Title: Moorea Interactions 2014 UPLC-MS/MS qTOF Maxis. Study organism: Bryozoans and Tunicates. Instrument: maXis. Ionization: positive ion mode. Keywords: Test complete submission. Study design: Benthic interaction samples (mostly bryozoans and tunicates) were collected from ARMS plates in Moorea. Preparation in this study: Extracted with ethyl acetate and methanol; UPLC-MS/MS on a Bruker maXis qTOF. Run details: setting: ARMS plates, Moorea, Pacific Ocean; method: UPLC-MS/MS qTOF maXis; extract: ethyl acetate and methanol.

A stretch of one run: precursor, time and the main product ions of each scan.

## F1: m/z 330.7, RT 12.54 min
94.9	44
129.8	35
178.8	17
202.8	25
206.8	36
239.9	46
274.4	19
291.7	38
311.8	6
317.3	29
328.6	14
328.7	40
330.6	53
330.7	100

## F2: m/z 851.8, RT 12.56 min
106.8	28
175.7	25
218.6	31
226.6	100
242.5	34
250.7	21
270.6	29
282.8	24
300.7	24
301.7	22
310.8	28
343.7	23
347.7	34
362.3	27
372.7	24
398.6	25
398.7	25
447.2	35
456.6	24
515.1	30
536.3	28
550.6	23
557.5	22
615.6	28
701.7	22
719.3	25
721.4	23
766.5	25
786.7	24
838.3	23
847.3	26
847.3	25
848.4	32
850.3	22
851.8	63
852.1	25

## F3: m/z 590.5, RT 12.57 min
86.9	33
118.9	41
163.8	33
200.6	31
226.6	33
235.6	39
290.8	39
294.7	43
300.7	35
306.6	33
310.6	45
312.6	39
314.6	37
316.7	36
346.7	35
364.4	33
366.3	40
400.7	35
472.6	43
501.6	35
502.6	37
522.2	48
532.5	35
544.6	33
576.1	32
586.5	32
586.6	34
586.6	37
587.5	44
587.6	40
588.3	32
588.5	35
588.5	39
590.4	36
590.5	33
590.5	100

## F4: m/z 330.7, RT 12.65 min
69.0	4
111.9	20
124.9	19
126.7	3
262.7	27
270.7	21
330.6	17
330.7	100

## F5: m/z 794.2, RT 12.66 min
63.8	15
68.4	12
72.9	10
76.4	12
96.0	15
134.8	12
135.9	12
158.7	67
158.7	15
162.8	11
167.8	10
183.1	10
202.7	10
214.7	10
215.8	11
225.7	13
226.6	100
227.6	14
298.5	11
416.6	10
436.5	10
450.5	11
474.2	13
524.3	14
590.6	13
638.8	11
705.7	10
728.4	15
732.2	12
734.3	10
790.2	12
791.4	11
794.3	21
794.4	22
794.4	29
794.5	12

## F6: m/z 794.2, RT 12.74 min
46.1	22
50.5	12
69.5	12
81.0	18
99.4	12
135.9	16
158.7	22
167.4	13
197.9	15
226.6	100
227.6	24
237.7	19
268.5	16
268.8	19
271.8	13
276.7	15
294.5	14
300.7	17
363.6	18
374.7	20
429.0	15
521.0	16
522.4	12
567.0	15
568.3	18
590.5	18
608.5	14
656.2	12
702.7	13
791.0	18
791.2	12
792.4	13
792.5	13
794.3	12
794.4	14
794.5	26

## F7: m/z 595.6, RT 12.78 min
65.9	14
120.9	14
122.8	10
179.7	12
194.1	10
204.9	12
206.3	11
217.7	11
220.8	10
222.8	12
226.6	11
226.6	11
257.5	12
270.5	13
279.2	10
310.4	10
310.8	32
311.8	17
311.8	59
312.8	13
329.8	20
339.8	13
418.7	12
432.4	14
455.6	10
484.7	16
517.5	14
528.5	10
547.2	11
557.9	13
562.5	12
591.5	10
592.4	11
592.6	11
595.6	100
595.7	12

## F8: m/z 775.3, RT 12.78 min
53.7	31
118.9	29
122.9	53
125.9	28
137.5	37
142.9	35
183.8	28
226.6	100
227.6	51
228.6	53
306.6	33
310.4	30
329.1	31
354.6	26
358.5	28
362.3	43
362.3	34
362.4	57
363.4	58
366.3	37
378.3	31
384.7	28
391.7	52
414.6	28
430.2	47
436.4	28
436.5	28
439.4	33
452.4	37
591.9	29
601.2	28
620.4	28
721.4	31
731.3	31
773.3	32
775.3	59

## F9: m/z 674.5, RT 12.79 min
136.9	44
151.7	37
158.7	75
192.8	36
200.6	38
226.6	100
228.7	35
232.6	38
232.8	43
265.5	40
270.5	40
288.7	45
298.6	39
336.2	39
336.4	36
362.3	48
388.6	50
396.6	41
402.5	38
402.6	41
440.5	36
468.6	37
480.1	43
501.7	57
516.7	44
519.7	41
528.6	42
545.5	42
579.2	44
609.9	41
670.4	39
671.4	59
671.5	65
672.5	52
672.5	51
674.4	40

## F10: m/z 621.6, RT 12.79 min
63.7	36
67.2	31
122.8	36
134.8	33
136.8	36
173.1	48
177.8	32
192.8	31
226.2	29
226.6	100
226.6	33
278.7	40
281.8	31
311.4	40
316.7	27
324.7	39
337.8	56
362.6	42
370.6	29
384.6	30
414.7	30
416.7	33
486.6	30
502.6	36
505.4	26
541.1	41
550.5	28
589.4	40
617.4	34
617.5	34
617.6	31
618.4	36
618.5	30
620.0	29
621.6	90
622.0	36

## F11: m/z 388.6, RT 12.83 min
64.4	21
121.8	14
122.9	8
132.8	15
162.8	17
180.9	23
187.0	3
245.1	19
254.7	31
256.7	17
260.7	23
264.7	12
290.3	16
295.9	14
302.7	25
312.7	24
318.6	17
322.7	10
324.8	23
332.7	13
342.5	14
342.6	9
358.3	15
377.8	18
386.6	38
386.7	15
388.6	100
388.7	15
389.0	8

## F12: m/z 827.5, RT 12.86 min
56.3	37
135.9	37
148.9	40
207.7	42
226.6	44
238.9	37
276.7	41
276.7	40
282.6	35
356.6	45
360.5	37
362.3	61
401.7	40
420.2	49
420.2	42
461.3	50
480.4	38
488.1	39
498.1	49
566.0	40
595.6	38
625.6	35
635.8	41
640.1	40
645.6	38
647.4	38
758.3	100
759.4	40
762.5	35
765.3	38
821.2	38
822.4	57
825.3	49
825.4	59
827.4	53
827.4	37

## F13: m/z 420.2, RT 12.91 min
79.8	32
81.3	35
152.8	31
158.7	36
189.3	32
192.8	28
216.6	51
216.7	38
225.5	38
234.8	46
249.8	42
262.7	27
284.1	27
288.8	38
297.8	27
304.8	34
314.8	32
316.7	38
350.6	32
353.7	32
354.6	41
354.7	28
362.7	28
376.5	34
378.4	29
400.7	48
416.7	35
417.1	33
417.6	58
417.7	34
418.5	31
418.5	27
418.6	100
418.6	64
420.5	29
420.6	45

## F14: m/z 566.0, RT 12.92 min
50.0	3
81.8	3
86.2	3
90.8	5
101.6	3
158.7	34
184.7	3
226.6	100
227.6	9
283.8	3
294.5	5
298.4	5
455.0	3
531.5	4
562.5	12
563.5	4

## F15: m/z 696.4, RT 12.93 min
52.4	33
216.6	43
216.7	35
218.6	39
226.6	73
235.1	37
277.8	44
285.5	32
286.5	31
352.3	100
362.3	31
386.7	31
390.3	36
408.6	31
424.4	42
426.5	34
430.2	36
434.2	34
467.6	33
541.6	34
574.1	39
639.4	60
639.6	31
640.4	84
659.8	37
664.4	37
666.4	32
692.2	31
692.5	70
693.3	60
693.4	37
693.5	47
694.5	56
694.5	56
696.4	87
696.5	53

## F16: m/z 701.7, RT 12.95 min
84.0	4
138.5	5
158.1	4
158.7	12
161.8	5
167.3	5
190.1	5
193.8	5
200.0	5
226.6	100
242.5	4
247.6	4
271.4	4
294.5	10
302.6	4
336.9	4
351.7	4
362.3	36
363.3	5
376.9	4
430.2	11
430.5	4
541.6	4
542.6	4
542.6	5
543.6	5
566.0	5
636.3	4
640.5	7
663.9	4
668.3	4
697.5	5
698.4	4
698.5	6
699.5	5
699.5	4

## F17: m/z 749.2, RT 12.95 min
45.3	11
94.9	8
106.0	10
134.8	9
183.8	7
226.6	14
242.5	9
270.5	15
270.8	9
324.6	8
354.7	8
451.2	8
460.7	8
480.1	11
492.6	10
498.1	11
566.0	8
635.5	11
663.4	8
667.7	9
693.4	12
693.4	9
702.7	10
707.6	11
708.2	100
709.1	9
709.2	18
709.3	8
710.2	60
710.4	7
711.2	22
711.3	12
711.9	7
744.5	9
746.4	8
746.4	12

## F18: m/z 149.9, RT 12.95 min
70.4	41
73.5	40
98.6	5
104.9	61
106.9	43
111.4	5
118.9	48
119.9	38
120.9	33
132.9	41
133.9	36
134.5	17
134.9	100
149.9	37

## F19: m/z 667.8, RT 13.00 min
90.8	35
154.9	36
168.8	36
192.0	31
212.3	37
214.8	45
224.7	30
226.6	94
228.6	40
243.6	32
266.5	40
278.7	36
292.7	30
294.5	37
336.7	34
362.3	39
363.3	29
394.7	34
430.2	100
431.2	32
432.2	44
437.5	34
447.2	44
458.4	29
464.5	36
483.2	36
498.1	30
502.1	27
532.3	29
566.0	43
568.6	29
598.4	29
664.3	26
664.4	28
665.6	27
667.5	40

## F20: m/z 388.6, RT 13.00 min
95.9	15
103.8	12
110.9	14
116.8	2
138.8	12
149.8	16
160.8	25
164.8	16
178.7	12
208.8	19
224.8	19
229.5	12
232.7	17
285.8	13
295.9	14
316.7	17
321.0	3
323.7	13
332.6	11
341.1	9
341.6	9
372.6	10
385.8	13
386.5	14
386.6	15
388.6	100
388.7	14

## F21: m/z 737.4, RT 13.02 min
106.6	21
111.9	24
132.0	26
155.8	33
158.7	27
196.7	32
208.0	22
217.1	24
226.6	68
227.6	28
248.7	21
270.5	21
274.8	21
324.5	24
362.3	68
362.4	22
378.6	25
395.2	23
418.8	21
430.2	48
432.2	24
446.3	23
464.5	21
466.5	24
491.4	24
533.6	26
566.0	23
611.6	23
633.9	27
694.4	23
701.7	24
726.5	23
732.3	30
732.4	23
733.3	24
737.4	100

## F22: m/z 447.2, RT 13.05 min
90.8	52
107.8	55
122.8	51
140.2	54
144.5	64
165.8	41
175.8	29
176.8	42
178.7	53
182.2	24
188.7	51
220.8	30
258.6	43
290.7	48
296.2	52
318.7	49
333.7	48
333.7	39
334.8	34
342.7	46
343.7	45
356.6	57
358.3	37
368.6	58
376.6	100
376.7	40
378.6	45
382.1	23
387.7	45
444.5	31
444.7	40
445.6	47
445.7	37
447.6	47

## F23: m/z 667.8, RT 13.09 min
90.8	16
106.8	21
114.4	16
130.0	17
158.7	52
226.6	100
242.5	59
311.8	28
339.8	18
362.4	87
371.7	18
388.1	16
396.6	19
398.4	17
422.5	20
426.1	18
430.2	38
431.2	22
432.4	18
451.4	18
464.5	18
465.5	20
487.6	20
498.1	33
511.7	20
555.2	20
566.0	33
572.9	17
574.6	17
583.7	16
585.6	17
601.3	16
625.8	19
663.3	19
663.4	18
665.4	17

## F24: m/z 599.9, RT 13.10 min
59.1	13
77.0	14
106.8	18
158.7	39
223.8	21
226.6	100
227.6	19
228.6	17
230.4	16
243.6	14
264.5	14
281.5	19
294.5	19
310.8	17
359.6	15
362.4	35
394.3	18
396.6	17
400.5	15
430.2	38
431.2	21
441.7	18
444.6	17
460.5	19
498.1	23
502.1	14
548.6	15
566.0	27
573.4	22
595.7	33
596.4	27
596.6	16
596.7	31
597.0	20
597.7	14
599.6	16

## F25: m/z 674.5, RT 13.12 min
48.1	19
90.8	10
105.8	10
106.6	10
107.8	12
120.9	13
155.8	10
158.7	19
200.6	10
226.6	16
228.2	14
263.4	14
263.9	25
264.5	11
264.9	11
265.6	13
279.8	19
328.7	12
333.4	11
366.3	11
369.9	11
420.6	11
446.2	12
454.7	11
480.0	14
488.1	13
498.1	13
501.7	49
502.7	22
518.6	11
519.7	100
519.7	10
520.7	47
599.5	17
609.5	10
670.5	16

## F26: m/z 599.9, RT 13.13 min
140.8	8
146.5	6
158.7	44
184.8	8
193.2	7
204.9	7
221.8	11
226.6	100
227.6	7
230.6	7
243.6	9
294.3	8
294.5	14
296.5	7
354.3	10
362.4	33
364.3	9
366.3	11
392.3	7
396.6	8
402.4	9
430.2	26
432.2	7
464.5	7
498.1	14
533.4	7
540.6	9
556.4	9
566.0	16
566.4	8
567.1	6
595.6	7
595.6	18
596.7	8
596.8	8
598.4	7

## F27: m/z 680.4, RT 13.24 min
85.4	10
97.8	7
121.9	11
127.5	7
131.9	9
139.8	7
143.5	9
154.6	7
158.7	9
161.8	9
194.8	7
220.6	7
245.0	8
258.8	7
279.8	11
281.8	7
288.5	7
300.4	10
350.3	7
397.5	7
474.1	7
519.7	12
521.7	16
522.7	7
523.6	16
524.6	15
539.9	11
541.6	100
542.6	28
543.6	7
557.6	7
559.6	7
588.3	7
604.9	8
637.0	7
678.4	10

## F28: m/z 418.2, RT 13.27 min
162.7	56
165.8	41
170.7	51
174.6	48
177.7	46
188.6	43
193.8	57
220.6	53
232.6	100
242.5	53
250.5	70
255.6	56
268.4	43
272.7	38
280.5	42
282.5	46
283.4	59
296.8	45
297.9	44
304.7	51
318.4	56
322.4	41
327.3	47
328.3	61
329.3	38
334.3	41
340.4	48
365.3	45
367.8	47
369.3	61
377.3	63
385.3	41
386.2	39
396.2	40
416.6	48

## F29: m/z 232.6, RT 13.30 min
56.4	24
96.9	9
102.9	16
112.7	26
128.8	26
130.7	47
132.7	24
134.7	24
140.7	31
150.7	32
151.6	23
155.6	30
158.7	100
158.8	16
168.8	16
172.8	19
176.7	81
186.6	25
204.6	28
214.6	25
226.6	26

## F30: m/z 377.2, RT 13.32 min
134.8	52
142.9	68
159.7	56
173.6	78
185.8	63
195.7	69
195.8	70
203.7	56
214.6	56
224.0	64
232.6	86
235.6	70
242.5	72
243.9	54
245.3	72
252.7	53
256.5	57
259.5	65
263.8	100
264.7	73
264.8	86
284.5	53
284.7	59
289.4	74
289.5	57
293.4	53
314.4	53
318.3	65
320.3	65
333.7	68
338.0	65
346.3	73
355.1	64
358.3	53
363.3	54
363.3	72

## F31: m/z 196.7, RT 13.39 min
48.4	38
54.9	34
73.5	35
73.6	37
81.0	39
84.8	47
116.8	36
118.9	11
120.8	66
127.9	27
128.8	35
131.7	36
136.1	25
138.7	100
139.7	34
140.6	33
156.7	42
171.7	33
174.7	77
194.7	35

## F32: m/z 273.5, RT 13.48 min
48.4	38
56.4	33
144.7	31
162.7	29
181.6	29
184.6	30
190.8	20
196.1	39
198.6	47
202.7	30
203.6	30
210.6	33
212.2	17
216.6	44
221.6	28
222.1	31
231.0	23
234.6	100
235.6	41
255.0	20
262.5	29
262.5	27
273.8	49

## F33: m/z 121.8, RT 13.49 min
102.9	90
104.8	68
105.9	36
106.9	76
107.1	26
119.8	78
119.9	84
121.9	100

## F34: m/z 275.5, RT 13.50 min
64.7	25
67.0	33
68.1	28
97.8	31
110.9	31
138.0	26
164.8	24
165.8	24
168.7	25
169.4	29
186.6	37
187.8	34
192.6	26
194.6	31
194.6	27
195.6	25
200.6	28
201.6	52
208.6	27
210.6	28
219.3	18
234.6	100
234.6	49
255.8	21
261.5	32

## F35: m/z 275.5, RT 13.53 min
85.0	23
98.8	36
128.0	23
132.5	33
134.9	16
135.6	32
152.7	31
160.7	27
162.7	28
170.7	45
177.6	27
180.6	26
188.0	6
197.8	29
198.6	84
214.6	27
216.6	91
228.6	34
233.9	26
234.2	14
234.6	100
235.9	8
242.6	26
253.6	31

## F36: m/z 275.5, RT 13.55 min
97.1	31
134.7	31
142.8	29
148.7	28
156.7	34
176.7	26
178.6	28
180.6	26
198.6	100
199.1	10
199.6	78
200.4	34
201.1	7
204.0	23
210.1	26
211.1	16
216.6	77
217.6	29
234.6	73
235.6	67
252.6	29
255.8	20
262.0	25
268.5	31

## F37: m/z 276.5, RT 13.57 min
47.0	18
53.9	12
87.6	16
90.9	9
96.1	6
110.6	17
120.7	15
121.7	18
139.0	14
158.4	14
158.7	14
183.6	15
188.7	19
198.6	37
199.6	18
200.1	15
203.6	18
216.6	22
216.6	15
230.0	14
234.6	100
235.6	26
237.2	8
251.5	18
269.0	5

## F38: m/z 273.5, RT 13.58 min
110.9	25
113.5	35
186.6	40
198.6	44
201.6	34
203.1	34
206.7	32
207.6	38
208.6	35
216.6	69
217.1	15
222.5	32
230.6	34
234.6	95
244.5	31
247.5	31
252.6	51
253.5	34
255.9	16
256.1	19
257.1	10
257.4	33
258.0	34
273.8	100

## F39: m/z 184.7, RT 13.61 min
50.0	49
83.9	7
90.9	36
97.8	52
97.8	42
101.8	100
104.9	57
106.8	46
113.8	55
115.8	59
115.8	52
116.8	45
120.7	59
125.8	53
128.7	43
135.8	59
138.7	54
141.8	40
156.7	51
169.8	53
174.7	52
175.6	41

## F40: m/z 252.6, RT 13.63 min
47.1	49
89.9	30
108.9	38
142.8	42
166.7	54
170.7	53
176.8	36
177.0	24
184.9	35
187.0	13
188.8	23
190.6	43
192.8	53
194.4	41
196.6	46
198.6	74
198.9	13
202.0	40
211.7	50
214.1	42
215.8	5
216.6	99
218.6	44
226.6	40
227.6	40
234.6	100
236.6	48
237.1	41
240.1	37
252.6	51
